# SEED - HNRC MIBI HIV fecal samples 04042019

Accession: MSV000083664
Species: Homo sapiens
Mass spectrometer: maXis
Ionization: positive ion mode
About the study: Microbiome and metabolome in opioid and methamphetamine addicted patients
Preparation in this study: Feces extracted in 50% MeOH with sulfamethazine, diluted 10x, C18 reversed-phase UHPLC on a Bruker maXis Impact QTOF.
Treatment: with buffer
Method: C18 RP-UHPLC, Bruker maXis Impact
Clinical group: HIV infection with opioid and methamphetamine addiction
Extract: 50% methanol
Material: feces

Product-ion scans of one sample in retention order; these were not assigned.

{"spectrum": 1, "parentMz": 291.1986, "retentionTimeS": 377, "mz": [71.0826,81.9945,95.0847,112.0394,128.0034,142.9921,144.0343,146.0141,164.0248,217.0496,223.1389,224.1416,225.1542,235.0599,239.1351,241.1505,243.1653,254.2154,257.1435,259.1618,261.1733,264.1651,266.1815,267.1856,282.1749,284.1931,285.1929], "relInt": [4,4,4,10,8,10,5,6,6,7,32,5,5,7,4,16,9,11,4,18,4,9,100,10,7,75,12]}

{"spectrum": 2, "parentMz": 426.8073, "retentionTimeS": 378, "mz": [90.0553,183.1761,223.1397,225.1549,241.1500,259.1614,261.1783,264.1661,266.1825,267.1855,268.1799,272.2256,284.1924,285.1949,302.2049,303.2041,310.1724,311.1732,328.1836,329.1874,346.1939,399.2196], "relInt": [35,8,26,5,15,11,6,6,99,15,4,10,75,15,44,10,100,16,73,18,8,13]}

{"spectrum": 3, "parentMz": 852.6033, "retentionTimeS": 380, "mz": [272.2246,310.1711,311.1278,316.1880,328.1821,329.1870,399.2188,537.3950,581.3879,582.3889,583.4002,757.4762,758.4800], "relInt": [4,23,10,80,19,4,12,7,100,33,7,15,6]}

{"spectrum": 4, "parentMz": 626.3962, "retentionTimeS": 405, "mz": [478.9951,541.0110,623.0323,624.0329,626.3960], "relInt": [4,9,86,21,100]}

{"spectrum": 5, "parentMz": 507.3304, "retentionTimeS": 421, "mz": [155.0663,171.0625,243.1208,381.1896,405.2653,421.2188,431.2778,432.2842,507.3296], "relInt": [1,2,1,1,1,1,2,1,100]}

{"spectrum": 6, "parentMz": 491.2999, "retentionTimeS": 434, "mz": [165.0878,491.2981], "relInt": [3,100]}

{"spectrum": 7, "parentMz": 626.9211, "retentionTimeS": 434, "mz": [89.0605,124.0784,128.9538,133.0849,144.0787,166.0895,177.1115,188.1047,221.1375,395.9742,477.9971,541.0147,560.0283,585.3678,623.0289,624.0327,625.0466,625.3942], "relInt": [11,7,6,21,6,10,9,8,7,5,8,9,7,7,21,100,8,44]}

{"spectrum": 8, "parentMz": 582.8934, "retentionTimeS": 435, "mz": [89.0577,133.0850,144.0768,166.0891,177.1123,343.2341,581.3700], "relInt": [39,66,22,36,44,14,100]}

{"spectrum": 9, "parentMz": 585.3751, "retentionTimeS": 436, "mz": [89.0579,128.9531,133.0891,144.0771,177.1121,558.0228,582.3688,583.3764,585.3724], "relInt": [13,10,13,8,7,8,12,8,100]}

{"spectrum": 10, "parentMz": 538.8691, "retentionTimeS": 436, "mz": [89.0592,124.0806,133.0846,166.0901,177.1120,221.1386,537.3420], "relInt": [52,11,55,11,22,11,100]}

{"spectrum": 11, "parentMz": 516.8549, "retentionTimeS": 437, "mz": [80.9487,89.0586,102.0679,133.0856,144.0768,177.1107,199.1251], "relInt": [20,89,14,100,36,41,16]}

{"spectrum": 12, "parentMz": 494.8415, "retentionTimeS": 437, "mz": [89.0604,124.0804,133.0850,134.0871,144.0767,177.1105,481.2664,493.3132], "relInt": [27,31,36,13,48,22,17,100]}

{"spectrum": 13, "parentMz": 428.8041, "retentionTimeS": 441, "mz": [89.0613,133.0850,137.0596,151.0759,152.0782,165.0892,177.0932,191.1069,221.1186], "relInt": [6,6,4,100,9,6,7,11,8]}

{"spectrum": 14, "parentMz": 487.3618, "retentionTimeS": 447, "mz": [128.9524,174.0577,487.3616], "relInt": [6,5,100]}

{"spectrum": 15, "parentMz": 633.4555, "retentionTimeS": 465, "mz": [133.0860,199.0195,447.2576,633.4543], "relInt": [10,6,4,100]}

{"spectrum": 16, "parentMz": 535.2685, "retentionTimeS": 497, "mz": [266.9981,281.0545,285.0097,355.0700,433.2057,435.2496,447.2195,506.2313,507.2741,535.2698], "relInt": [7,5,6,11,3,10,13,4,9,100]}

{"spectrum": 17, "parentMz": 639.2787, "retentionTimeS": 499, "mz": [277.1317,309.1224,310.1202,321.1251,322.1254,341.1471,342.1494,353.1481,354.1537,607.2509,608.2523,609.2814,639.2770], "relInt": [5,46,7,14,7,100,19,72,21,54,11,4,30]}

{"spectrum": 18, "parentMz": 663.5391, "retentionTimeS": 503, "mz": [165.0910,233.1873,279.2690,299.2613,494.4932,522.5255,523.5262,524.5224], "relInt": [5,4,7,18,8,100,55,7]}

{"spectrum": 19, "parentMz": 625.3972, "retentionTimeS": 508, "mz": [477.9905,540.0042,558.0182,622.0281,623.0319], "relInt": [5,14,5,100,27]}

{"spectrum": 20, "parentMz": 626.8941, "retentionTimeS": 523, "mz": [124.0780,254.2083,331.0993,343.1054,542.0031,543.0036,623.0278,624.0339,625.0375,626.8943], "relInt": [6,5,8,5,8,7,16,100,18,23]}

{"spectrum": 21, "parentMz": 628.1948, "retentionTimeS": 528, "mz": [73.0461,149.0449,207.0313,223.0634,224.0643,225.0419,266.9995,267.9998,268.9953,281.0514,282.0526,283.0495,285.0100,286.0122,297.0811,299.0616,300.0636,341.0179,342.0176,343.0157,355.0699,356.0705,357.0680,358.0697,359.0293,360.0291,371.1028,372.1008,429.0894,625.3912,626.3965], "relInt": [13,8,16,55,13,17,35,7,5,41,9,5,25,7,5,30,8,22,6,4,100,43,21,6,16,6,20,6,8,16,7]}

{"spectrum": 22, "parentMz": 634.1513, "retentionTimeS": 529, "mz": [149.0440,223.0650,224.0663,225.0613,226.0724,242.8469,266.9980,269.0013,281.0473,282.0576,283.0515,284.0527,284.8106,286.0053,287.0080,300.0611,301.0577,302.0625,355.0658,356.0717,357.0672,358.0699,359.0658,360.0312,361.0236,374.1020,431.1034,432.0914,538.5206,634.1513], "relInt": [4,4,6,6,3,3,4,5,3,5,4,3,2,3,2,3,5,5,6,11,14,11,3,3,5,5,2,3,3,100]}

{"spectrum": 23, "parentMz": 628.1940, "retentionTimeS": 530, "mz": [73.0469,147.0644,149.0434,207.0335,223.0624,224.0633,225.0427,227.0414,266.9969,268.9968,281.0509,282.0515,283.0449,285.0117,287.0062,297.0846,299.0621,300.0612,301.0695,341.0155,342.0204,343.0168,355.0710,356.0691,357.0721,358.0671,359.0284,360.0269,361.0209,371.1014,372.1042,430.0872,431.0937,625.0266,625.3931,626.3914], "relInt": [14,6,9,14,64,14,28,4,23,6,28,10,11,26,5,5,36,9,6,14,10,9,100,34,22,7,15,8,4,24,9,4,5,5,44,21]}

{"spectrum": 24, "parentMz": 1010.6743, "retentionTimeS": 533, "mz": [133.0854,175.1357,254.2126,255.2128,256.2151,343.2741,611.4875,989.6986,990.7302,1010.6776], "relInt": [2,2,5,4,2,2,3,2,2,100]}

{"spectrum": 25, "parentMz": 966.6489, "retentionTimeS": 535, "mz": [89.0596,254.2104,255.2180,277.2192,298.2349,299.2422,763.5189,945.6783,946.6678,947.6827,966.6489], "relInt": [1,6,2,1,1,1,1,1,1,1,100]}

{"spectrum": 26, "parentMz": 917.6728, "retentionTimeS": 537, "mz": [227.2003,233.1898,254.2115,255.2154,277.2160,298.2371,386.2879,718.4689,719.4792,900.6403,901.6459,902.6378], "relInt": [4,9,100,10,12,30,7,14,6,40,24,8]}

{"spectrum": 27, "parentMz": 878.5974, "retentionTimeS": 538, "mz": [254.2124,255.2151,298.2384,299.2402,524.2563,536.4952,857.6140,858.6172,859.6362,878.5957], "relInt": [2,2,1,1,1,1,1,1,1,100]}

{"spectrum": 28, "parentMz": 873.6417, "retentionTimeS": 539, "mz": [233.1872,254.2113,255.2135,277.2153,298.2369,299.2422,342.2628,386.2915,430.3162,674.4458,675.4463,856.6127,857.6163,858.6213], "relInt": [6,100,14,8,17,8,4,5,6,14,5,34,23,7]}

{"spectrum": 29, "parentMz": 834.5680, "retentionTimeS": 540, "mz": [177.1129,254.2125,255.2160,298.2400,663.5253,814.5919,834.5699], "relInt": [1,1,1,1,1,1,100]}

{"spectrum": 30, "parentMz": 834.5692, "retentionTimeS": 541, "mz": [254.2130,255.2173,814.5844,834.5707], "relInt": [2,1,1,100]}
